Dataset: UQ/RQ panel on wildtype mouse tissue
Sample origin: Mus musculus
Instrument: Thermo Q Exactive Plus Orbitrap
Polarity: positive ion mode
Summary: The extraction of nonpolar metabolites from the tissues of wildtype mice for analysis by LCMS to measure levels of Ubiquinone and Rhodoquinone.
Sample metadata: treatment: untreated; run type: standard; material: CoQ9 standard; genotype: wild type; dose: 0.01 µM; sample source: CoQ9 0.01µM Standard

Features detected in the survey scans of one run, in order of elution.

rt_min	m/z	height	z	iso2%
9.73	854.6	1.4e4	-	-
9.73	672.7	1.3e4	-	-
9.73	674.7	1.2e4	-	-
9.73	742.7	1.2e4	-	-
9.73	703.7	1.2e4	-	-
9.73	822.6	1.2e4	-	-
9.73	665.7	1.2e4	-	-
9.73	687.7	1.2e4	-	-
9.73	619.8	1.2e4	-	-
9.73	615.7	1.2e4	-	-
9.73	873.7	1.0e4	-	-
9.73	655.8	9.9e3	-	-
9.73	775.6	9.0e3	-	-
9.73	626.8	2.4e4	-	-
9.73	840.7	2.2e4	-	-
9.73	690.7	2.2e4	-	-
9.73	625.8	2.2e4	-	-
9.73	612.6	2.1e4	1	-
9.73	700.8	1.9e4	1	-
9.73	802.7	1.8e4	-	-
9.73	680.7	1.6e4	1	-
9.73	616.8	1.5e4	-	-
9.73	602.8	1.5e4	-	-
9.73	864.7	1.4e4	-	-
9.73	709.7	1.4e4	-	-
9.73	649.7	1.4e4	1	-
9.73	620.8	1.3e4	-	-
9.73	681.7	1.3e4	-	-
9.73	671.7	1.3e4	-	-
9.73	731.7	1.3e4	-	-
9.73	724.7	1.3e4	-	-
9.73	639.7	1.2e4	-	-
9.73	850.6	1.2e4	-	-
9.73	778.6	1.2e4	-	-
9.73	736.7	1.1e4	-	-
9.73	704.6	1.1e4	-	-
9.73	721.6	1.1e4	-	-
9.73	851.6	1.1e4	-	-
9.73	775.6	1.1e4	-	-
9.73	844.7	1.0e4	-	-
